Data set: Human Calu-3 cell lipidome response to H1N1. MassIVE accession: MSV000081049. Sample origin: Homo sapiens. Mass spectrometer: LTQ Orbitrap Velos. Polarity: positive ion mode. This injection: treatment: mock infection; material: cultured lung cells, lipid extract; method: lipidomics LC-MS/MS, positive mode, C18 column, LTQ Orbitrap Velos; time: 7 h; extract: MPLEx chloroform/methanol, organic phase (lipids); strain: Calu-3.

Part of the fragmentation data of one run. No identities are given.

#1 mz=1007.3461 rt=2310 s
479.0736 100
463.0432 29
895.2203 20
315.0525 19
497.0841 11
333.0627 10
481.0522 3
299.0214 2
423.0124 2
643.0969 2
433.1140 2
731.1967 2
520.0993 1
441.0227 1

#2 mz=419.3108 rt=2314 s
275.1064 100
127.0375 68
293.1306 38
85.0891 12
261.1440 4
148.9705 4
289.1698 3
141.1163 3
273.7354 3
401.2971 2
167.0180 2
279.1122 2
113.1437 2
307.2303 1

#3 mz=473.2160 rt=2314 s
473.2149 100
417.1530 69
361.0910 20
147.0187 19
361.1860 17
165.0285 15
417.2148 13
117.0084 13
228.9990 10
305.0297 6
329.2387 6
147.1149 4
387.1424 4
210.9893 4

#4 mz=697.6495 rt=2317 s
599.5366 100
679.5345 20
680.4839 16
641.3930 15
655.1112 14
577.5167 10
637.3416 10
638.4688 10
688.5262 9
532.4509 8
634.6244 8
493.3434 7
622.7410 7
612.8174 6

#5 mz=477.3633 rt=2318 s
460.3913 100
459.1994 87
288.1325 36
432.3801 32
393.0649 32
392.1475 31
442.2054 29
461.4407 27
417.3743 24
431.3607 19
333.3024 18
374.8232 18
419.0283 16
107.0926 16

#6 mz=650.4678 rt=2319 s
184.0062 100
606.4443 29
488.2644 20
633.4196 20
478.2340 12
386.9843 11
608.2873 11
552.2818 11
609.2041 11
576.5008 9
623.3727 8
300.1009 8
614.7562 8
553.9729 7

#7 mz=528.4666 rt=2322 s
511.4596 100
510.3684 64
470.4561 40
519.7778 31
387.2384 24
443.0860 20
441.1521 16
281.9608 15
368.3551 12
469.1736 12
444.1577 11
482.7892 10
402.4296 9
297.3422 9

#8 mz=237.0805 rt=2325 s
116.9667 100
195.0336 68
237.0765 57
134.9770 10
223.0609 5
152.9872 3
207.0658 1

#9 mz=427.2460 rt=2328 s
269.1811 100
329.1246 37
247.0174 34
261.0619 33
287.1638 25
178.9550 22
129.0163 12
409.3770 6
111.1427 4
410.3348 4
345.3300 3
195.0077 2
263.0764 2
347.2135 2

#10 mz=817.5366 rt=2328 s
219.1713 100
184.0709 54
163.1094 20
481.2258 13
337.2689 9
457.2289 9
120.9643 7
361.2663 7
185.0736 6
383.2497 6
359.2501 5
339.2844 5
381.2393 4
232.2938 4

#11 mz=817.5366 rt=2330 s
632.3088 100
576.2944 77
481.3249 23
479.2637 19
688.3605 18
459.2828 11
457.3080 11
632.9772 10
799.6549 9
757.5016 6
184.0384 6
800.6312 6
219.1220 5
480.3446 5

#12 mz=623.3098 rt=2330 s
623.3085 100
434.1514 17
435.1536 16
433.1486 5
147.1148 2
272.2057 2
244.9941 2
511.1854 2
271.2020 2
378.0895 2
148.1183 2
184.0705 2
379.0919 2
215.1403 1

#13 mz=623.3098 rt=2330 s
567.2774 100
511.2529 31
510.3265 31
435.1760 31
566.1389 28
434.1623 27
433.1275 14
272.1443 10
273.2579 9
271.2063 7
335.1949 7
455.2888 7
336.2374 6
337.3015 6

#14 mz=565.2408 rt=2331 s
509.1778 100
279.1106 78
223.0486 73
453.1164 56
271.2018 45
565.2392 41
215.1399 38
335.1724 27
424.3807 21
159.0781 15
397.0543 13
377.0865 12
213.1610 10
241.0593 9

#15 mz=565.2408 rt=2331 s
509.2281 100
547.4256 37
335.2312 16
546.4246 11
424.3756 10
271.1529 8
453.1473 7
548.4811 5
279.1671 4
371.1108 4
423.4582 3
241.1462 3
185.0853 2
215.1402 2

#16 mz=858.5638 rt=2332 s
183.9832 100
840.6190 97
673.6547 93
771.5809 87
841.5463 56
799.8250 46
724.5175 24
802.5286 20
797.7112 19
574.3763 17
510.3447 16
760.1798 16
590.4651 15
800.5494 15

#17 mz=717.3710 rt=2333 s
219.1711 100
184.0707 56
217.1556 15
163.1097 13
177.0885 7
285.2390 5
179.1046 5
161.0940 4
313.2665 3
203.1400 3
263.0989 3
120.9645 3
124.9979 3
185.0728 3

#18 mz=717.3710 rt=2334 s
699.6096 100
482.2897 81
217.1692 75
433.2786 49
700.5824 43
644.2589 43
184.0063 39
583.6771 39
698.6550 35
522.4802 31
658.5073 31
405.2536 31
219.1927 26
656.8285 25

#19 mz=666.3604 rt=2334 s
621.3012 100
509.1776 44
565.2398 13
335.1728 11
279.1106 9
453.1165 8
271.2017 7
433.1481 6
184.0709 5
223.0486 4
215.1395 3
542.4823 2
199.1663 2
569.3787 1

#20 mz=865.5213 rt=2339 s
219.1713 100
184.0710 24
366.1619 17
282.1034 10
183.1363 7
207.9973 7
682.5006 7
240.8434 4
758.4709 4
153.8265 4
208.2091 4
416.1756 4
519.4968 4
183.0692 3

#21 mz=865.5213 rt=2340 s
780.7075 100
802.4667 76
806.6758 63
219.0673 48
746.5984 47
584.4656 41
745.5496 38
847.3162 36
805.5762 28
500.2630 25
700.5405 21
778.6240 21
690.2817 19
511.1421 17

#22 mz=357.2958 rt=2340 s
115.0376 100
316.8538 68
287.0038 23
227.9229 18
357.2992 17
267.9647 17
326.8493 17
284.2625 7
310.9976 7
100.1114 7
283.2589 5
237.9125 5
268.0019 4
313.1983 4

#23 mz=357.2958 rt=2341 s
245.1491 100
114.9874 42
339.2932 27
133.0260 24
227.1181 23
340.2221 10
348.6521 5
265.2493 5
299.1717 4
257.2005 4
223.2039 3
297.2320 3
283.2736 3
269.1633 3

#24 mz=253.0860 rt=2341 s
168.9817 100
108.9252 84
116.9665 65
195.0330 32
132.9611 27
229.9203 27
150.9537 19
126.9354 14
193.0006 14
123.1152 12
109.0996 11
95.0843 11
235.1623 9
235.2010 8

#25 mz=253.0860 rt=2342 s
235.2364 100
195.0556 89
211.0704 69
193.0305 39
217.2428 16
207.1646 9
197.1302 7
169.0812 7
175.2258 6
146.9813 5
161.1530 5
194.1890 4
209.1477 4
137.0775 4

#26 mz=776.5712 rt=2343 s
758.5759 100
183.9246 59
591.5955 11
733.6528 9
759.4161 8
492.0569 6
746.2314 6
717.4481 5
676.7361 4
691.3831 4
608.4430 4
635.7783 3
185.0181 3
652.4479 3

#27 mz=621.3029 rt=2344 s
621.3015 100
509.1779 37
433.1484 27
279.1107 22
271.2019 21
453.1169 18
223.0487 15
335.1726 12
215.1399 12
565.2402 4
147.1148 4
243.1709 4
213.1606 4
377.0871 4

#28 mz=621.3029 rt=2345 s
565.2510 100
509.1833 41
335.1664 19
271.1718 13
433.1499 9
241.1575 7
279.1425 5
453.1353 4
215.0677 4
243.2134 2
377.0998 1
223.1137 1

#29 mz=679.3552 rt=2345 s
662.6175 100
661.4308 99
660.5678 25
184.0584 13
573.6438 12
621.0494 12
619.1871 10
581.6077 8
594.6336 8
255.2130 8
429.3565 8
539.3983 7
612.5956 7
590.7933 6

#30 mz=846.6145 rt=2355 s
661.5928 100
828.7383 85
787.6068 74
788.4899 21
786.9625 20
828.0249 18
761.9716 14
830.0192 12
760.9005 11
810.5225 11
804.2676 10
688.6761 9
672.5809 9
802.5194 8

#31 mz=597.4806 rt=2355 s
311.2544 100
121.0995 43
95.0844 37
119.0840 32
133.0992 29
597.4825 29
91.0532 24
105.0685 24
135.1147 23
93.0688 22
203.1764 20
109.0999 18
237.2180 17
107.0842 16

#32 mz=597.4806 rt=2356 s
311.2258 100
269.2814 10
203.2089 5
579.5903 5
537.2739 5
343.3206 5
553.1606 4
539.6451 3
512.2410 3
580.3911 3
219.1192 3
479.2595 3
515.3405 2
578.8324 2

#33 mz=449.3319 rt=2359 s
431.3311 100
393.0217 60
389.2618 24
351.1777 23
432.3210 19
403.1619 17
379.4685 15
404.9318 14
432.9935 13
213.2413 11
387.2464 10
395.3782 10
408.2791 10
413.5049 9

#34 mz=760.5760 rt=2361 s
183.9921 100
742.5723 17
522.4521 12
496.4220 9
575.6088 6
619.6411 4
504.2223 4
281.0778 3
743.6508 3
505.1399 3
478.4177 2
675.1986 2
185.0125 2
676.0740 2

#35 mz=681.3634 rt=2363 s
663.4113 100
621.3884 61
622.4537 37
625.2875 32
583.5844 27
596.1285 24
672.6556 24
664.4010 23
667.9576 21
422.9242 21
662.3423 20
591.3218 17
495.2802 16
592.3998 14

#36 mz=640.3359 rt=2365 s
622.2253 100
583.3476 68
584.3275 50
623.4064 40
544.5546 31
582.6237 29
518.3510 28
555.2775 25
507.9581 24
283.2225 22
580.4296 22
520.1441 21
557.9910 19
516.3428 17

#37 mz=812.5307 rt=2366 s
725.6409 100
605.6063 86
208.0335 63
714.6808 30
627.7057 28
794.6128 25
672.5383 16
753.6327 12
184.0939 9
752.8796 9
726.9882 7
756.3517 7
454.3734 6
727.6251 6

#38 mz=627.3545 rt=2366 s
117.0684 100
450.9720 35
91.0532 12
366.8782 7
304.9400 6
193.0984 6
106.9029 5
157.9862 4
111.0631 4
135.8324 4

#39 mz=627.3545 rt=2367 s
505.3557 100
627.3535 75
429.3566 69
221.1099 37
325.1950 30
341.4168 29
609.4067 29
309.2537 26
504.7551 19
583.3239 17
542.2179 11
553.3088 11
269.2923 8
167.1856 7

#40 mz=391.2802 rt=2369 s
279.1070 100
148.9626 87
113.0323 25
261.0239 21
167.0331 19
373.3437 5
278.2011 2
250.9825 2
279.7901 2
331.0168 1
315.1817 1

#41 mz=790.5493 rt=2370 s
605.5707 100
731.5378 22
649.7635 20
772.5658 14
184.0576 12
773.4044 9
732.8618 7
667.4919 7
591.2913 6
734.5118 6
705.3712 6
781.4460 6
692.6633 6
747.4700 5

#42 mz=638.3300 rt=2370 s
583.2407 100
527.1771 29
526.1710 10
283.2594 10
582.2399 9
117.0678 9
395.0880 8
541.8029 7
290.9857 7
207.1000 6
547.6065 5
237.1152 5
96.1109 5
254.0148 5

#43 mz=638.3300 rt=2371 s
583.3154 100
582.5665 17
594.8215 12
621.4204 12
581.2228 11
622.4675 10
579.2921 8
207.0988 6
441.5233 6
167.1060 5
557.2071 5
517.4905 5
603.5665 4
205.0472 4

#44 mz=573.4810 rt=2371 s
573.4800 100
95.0844 63
121.0997 44
109.1000 35
135.1152 35
123.1153 33
237.2184 20
149.1303 19
137.1306 19
93.0689 19
107.0843 17
97.1000 15
219.2070 14
263.2332 14

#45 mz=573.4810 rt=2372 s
573.4832 100
555.4888 30
263.2320 24
319.3104 24
556.4658 23
515.2990 20
237.1993 19
517.3461 14
245.2253 13
499.4861 12
557.3811 10
337.2782 10
488.0443 9
426.3427 9

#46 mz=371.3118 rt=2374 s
259.1590 100
355.0619 41
241.0949 30
328.9925 25
128.9927 24
147.0808 23
353.1676 14
195.0204 6
354.3326 5
311.0637 4
111.1132 3
295.0587 2
269.1013 2
268.3246 2

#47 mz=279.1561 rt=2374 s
149.0214 100
223.0482 50
261.2176 17
109.0996 14
95.0844 13
121.1002 10
243.2070 8
261.2517 8
201.0438 7

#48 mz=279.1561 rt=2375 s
205.0364 100
261.2473 39
149.0668 27
167.0857 14
221.0960 8
181.1840 6
195.1323 5
217.1833 4
219.0705 4
237.0153 3
147.1866 3
243.2108 3
251.0817 3
233.2730 3

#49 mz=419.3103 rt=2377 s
275.1172 100
127.0656 64
293.1411 44
85.0864 12
261.0965 9
148.9471 8
289.0597 8
141.0833 4
113.0550 3
401.3741 3
307.2114 2
279.2283 2
167.0475 1

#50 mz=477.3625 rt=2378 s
460.2537 100
459.1750 51
468.2812 33
417.3563 16
431.4152 16
418.7473 16
239.1084 10
435.2415 9
421.2306 7
415.3947 7
405.3505 6
193.2083 6
287.2429 6
391.9626 6

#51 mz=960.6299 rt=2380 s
943.6962 100
875.6740 88
840.6503 69
942.5314 68
874.8276 58
901.7563 49
841.9155 33
648.0164 32
924.4816 31
873.6458 31
862.7609 30
311.6943 30
930.8724 27
752.2777 26

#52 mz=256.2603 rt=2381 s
238.2373 100
239.1487 64
256.2620 17
220.1566 10
164.1636 7
221.1442 7
214.2271 6
170.1681 5
214.9422 5
212.2583 5
114.0663 5
194.2068 4
197.2404 4
157.0872 4

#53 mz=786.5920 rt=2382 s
184.0154 100
768.6649 47
727.5963 26
786.6018 22
730.7168 7
645.6382 7
769.5367 6
726.4148 6
750.5032 6
510.5685 5
665.3707 5
742.3159 5
568.5323 5
701.2882 5

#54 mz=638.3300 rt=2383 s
582.2375 100
526.1751 36
581.2334 12
525.1721 10
393.0799 9
394.0847 7
470.1271 3
311.2879 3
337.0155 3
167.8051 3
184.0697 2
504.4900 2
256.0889 2
272.2819 2

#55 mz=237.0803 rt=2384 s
195.0335 100
116.9666 79
134.9769 10
237.0803 7
152.9872 3

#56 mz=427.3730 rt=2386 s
111.0427 100
129.0530 66
101.0586 50
265.0704 8
228.9984 6
194.9936 6
210.9882 6
147.0628 5
269.2073 5
279.0866 5
263.0559 4
197.0100 3
247.0607 3
297.0620 3

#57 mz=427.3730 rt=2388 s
269.1673 100
287.1833 24
128.9597 16
409.3350 5
111.0083 4
410.3695 3
367.2308 3
329.2111 2
141.1535 2
270.1292 1
101.1160 1
311.2617 1
267.7161 1
251.1441 1

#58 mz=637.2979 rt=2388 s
581.2352 100
525.1729 54
393.0815 29
337.0192 16
469.1114 10
637.2962 9
147.1152 3
239.0431 3
295.1053 2
184.0710 2
311.2924 1
189.1608 1

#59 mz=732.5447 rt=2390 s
183.9949 100
714.6294 23
547.4688 16
673.3943 13
715.5216 10
672.4716 7
526.2690 6
591.6471 6
525.2181 4
674.3663 4
713.9298 4
635.5701 4
634.7334 3
647.1895 3

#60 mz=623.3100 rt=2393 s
623.3082 100
184.0708 16
434.1509 11
435.1538 10
511.1833 6
378.0887 4
433.1469 4
272.2055 4
117.0085 4
567.2477 3
273.2086 3
185.0742 3
271.2021 3
510.1790 3

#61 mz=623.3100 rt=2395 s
567.2865 100
566.3129 30
511.2486 23
510.3154 13
435.1980 11
337.3205 8
434.2960 7
243.2626 6
335.2136 6
272.1932 5
336.2385 4
216.0826 4
241.1945 4
242.2042 3

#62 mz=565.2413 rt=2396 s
117.0086 100
565.2397 80
223.0488 66
279.1106 39
377.0870 36
307.1060 33
147.0187 33
321.0246 31
509.1782 31
453.1177 31
271.2018 30
215.1399 25
397.0545 20
251.0431 19

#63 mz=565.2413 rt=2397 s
509.2166 100
547.4595 20
371.1085 14
335.1136 9
548.3438 8
546.4694 6
453.2339 4
423.5208 4
271.2101 4
535.3489 4
279.1431 3
376.9297 3
505.3562 3
241.2217 2

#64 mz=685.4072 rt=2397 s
184.0711 100
359.0235 54
360.0239 52
356.0662 46
342.0144 43
341.0133 42
155.0085 29
221.0816 28
225.0394 26
355.0649 25
149.0430 21
211.0337 20
430.0818 20
239.0923 16

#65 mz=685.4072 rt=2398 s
430.1174 100
429.1195 81
341.0153 25
356.0952 25
667.5069 24
355.0746 17
549.5112 14
668.5124 13
184.0406 11
341.9899 11
664.0300 9
625.5010 8
570.6718 6
393.3272 6

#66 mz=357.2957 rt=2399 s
115.0375 100
316.8539 87
267.9642 25
326.8483 22
339.3400 21
287.0027 18
357.2928 18
227.9215 9
268.9918 7
298.8453 6
133.0469 5
128.9512 5
129.0663 4
229.9653 4

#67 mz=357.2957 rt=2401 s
245.1488 100
114.9527 58
133.0229 25
339.3294 23
227.1021 16
113.1292 10
340.2983 9
297.3077 3
313.1569 3
244.1808 3
348.8703 3
271.2079 2
269.1421 2
257.1425 2

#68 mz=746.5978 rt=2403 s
183.9880 100
605.5822 17
728.6107 11
729.6117 8
547.4441 5
746.6021 5
649.5651 5
687.5568 4
390.4008 3
561.7406 3
482.5009 3
606.7451 3
703.5062 2
339.3525 2

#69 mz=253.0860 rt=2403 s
168.9818 100
108.9252 70
116.9666 48
195.0337 39
229.9206 34
132.9611 25
193.0001 14
126.9357 13
150.9538 13
123.1155 9
109.0999 9
211.0274 8
95.0845 8
239.9165 8

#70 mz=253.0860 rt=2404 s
194.9717 100
235.1738 71
211.0495 43
59.0436 32
192.9404 27
217.1369 13
207.2262 10
176.9901 10
175.1481 7
197.1998 6
225.2403 6
169.0107 4
111.1106 4
137.0869 4

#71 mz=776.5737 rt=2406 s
184.0575 100
758.5748 71
591.5414 30
717.6260 14
644.3752 12
678.6361 12
643.4456 12
652.7999 10
653.6440 10
404.9969 10
733.4736 10
454.2599 8
485.3133 7
262.2365 7

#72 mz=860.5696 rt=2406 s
184.0707 100
773.4982 15
264.2657 10
185.0733 7
207.9955 7
252.2657 4
124.9987 3
309.7073 3
527.3680 2
328.7473 2
130.1007 2
639.1506 2
747.4138 2
100.0202 2

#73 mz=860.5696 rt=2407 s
773.6377 100
842.5271 70
801.7155 42
843.6270 31
675.7855 20
536.6192 18
800.7969 18
698.6278 18
518.5747 14
701.1633 14
816.1614 12
578.3065 11
740.6106 9
466.4337 9

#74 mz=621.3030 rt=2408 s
565.2427 100
509.1901 17
377.1034 4
591.3168 4
335.1353 3
271.1805 2
433.2211 2
453.2022 2
566.2158 1

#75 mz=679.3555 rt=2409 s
661.3600 100
662.5083 73
184.1070 57
185.1650 18
644.4128 15
635.3258 15
593.9597 12
319.3063 11
592.7144 11
621.4317 11
581.4706 10
627.9453 9
619.4426 8
539.2524 8

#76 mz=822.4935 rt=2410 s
822.4913 100
604.3274 49
386.1633 46
184.0708 8
219.1712 4
639.4872 2
343.1571 1
763.4680 1
146.9795 1

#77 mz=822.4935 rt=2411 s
604.3606 100
386.1797 32
763.6199 8
605.1788 3
804.5389 2
639.5475 1
724.5396 1
343.3422 1

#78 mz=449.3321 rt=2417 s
392.9619 100
431.2697 100
389.2714 37
405.1430 36
440.3281 34
432.1823 27
433.0172 21
320.1005 14
390.3377 12
366.1996 12
238.9760 11
146.0751 10
157.1500 9
364.0416 9

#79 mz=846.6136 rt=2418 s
661.6669 100
828.7098 72
787.6089 61
810.7115 36
689.4886 24
759.4967 24
786.9705 18
562.1896 16
790.3632 12
184.0792 11
827.7080 10
750.5276 8
725.1685 8
746.2339 8

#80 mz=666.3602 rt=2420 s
621.3008 100
184.0706 91
509.1776 60
433.1485 48
223.0489 36
453.1158 32
279.1108 31
311.2913 17
271.2007 15
377.0816 8
117.0081 6
187.8637 6
240.7496 6
490.8235 6

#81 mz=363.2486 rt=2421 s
307.1051 100
251.0431 99
149.0212 74
322.8500 11
109.0997 10
133.0824 9
95.0846 8
163.0914 5
178.9942 5

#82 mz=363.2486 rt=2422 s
247.0470 100
99.1280 27
265.0814 22
345.2523 21
149.0682 17
307.1487 14
346.1588 6
303.0233 6
177.0379 5
305.1947 4
327.2220 3
317.2637 2
321.3402 2
196.0416 2

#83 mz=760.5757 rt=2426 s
183.9741 100
742.5779 23
619.5643 11
575.5737 7
743.5637 6
522.3705 4
280.9669 4
504.2086 3
496.3194 3
505.1819 3
606.6807 2
675.2866 2
547.3360 2
601.5704 2

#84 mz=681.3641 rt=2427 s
663.4083 100
621.3712 67
654.5895 63
664.5245 60
637.1295 51
596.0006 38
184.0770 35
653.3030 31
648.8307 27
368.3291 26
535.4450 25
639.1387 25
619.5366 25
645.1232 24

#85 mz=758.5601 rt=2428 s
183.9819 100
740.6180 40
503.1501 32
281.0246 24
617.5745 17
699.5951 16
355.0622 16
364.2830 13
673.5486 12
429.0787 12
741.5531 10
281.9583 8
504.1947 7
395.4033 6

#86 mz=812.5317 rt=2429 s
605.7323 100
627.5452 80
207.9676 63
725.5581 63
714.6732 57
794.5098 55
756.4552 32
753.5861 21
700.4283 14
184.0418 13
769.2577 11
645.6598 11
768.4265 11
454.3020 9

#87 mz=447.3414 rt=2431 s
429.3625 100
289.1812 95
430.8348 69
141.1447 42
307.2816 26
387.2941 23
149.0676 18
403.2189 16
373.2966 15
391.0875 14
431.4618 12
405.4962 11
167.0484 11
411.4272 10

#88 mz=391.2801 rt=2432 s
279.0501 100
148.9326 81
113.0627 27
261.0165 18
166.9514 17
71.0735 6
373.2188 5
250.9493 3
374.2639 2
274.9355 1
259.9756 1

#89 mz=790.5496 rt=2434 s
790.5552 100
605.6416 99
731.4841 38
649.5576 33
183.9696 30
772.4603 23
591.3579 19
732.3468 17
607.7151 15
728.8127 15
670.3744 13
773.7775 9
715.6271 8
488.9562 8

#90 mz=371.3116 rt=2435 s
259.1592 100
355.0483 55
329.0231 37
241.1538 33
129.0309 24
147.0431 21
353.2262 11
195.0076 9
311.0504 4
294.9980 4
111.0895 4
268.2910 2
269.0302 2
286.9327 1

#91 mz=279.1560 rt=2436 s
205.0101 100
261.2376 27
148.9368 17
166.9885 14
219.1196 8
233.2336 5
123.1384 5
243.1298 5
207.2356 4
195.2101 4
251.1194 3
236.1587 3
221.1138 2
169.1588 2
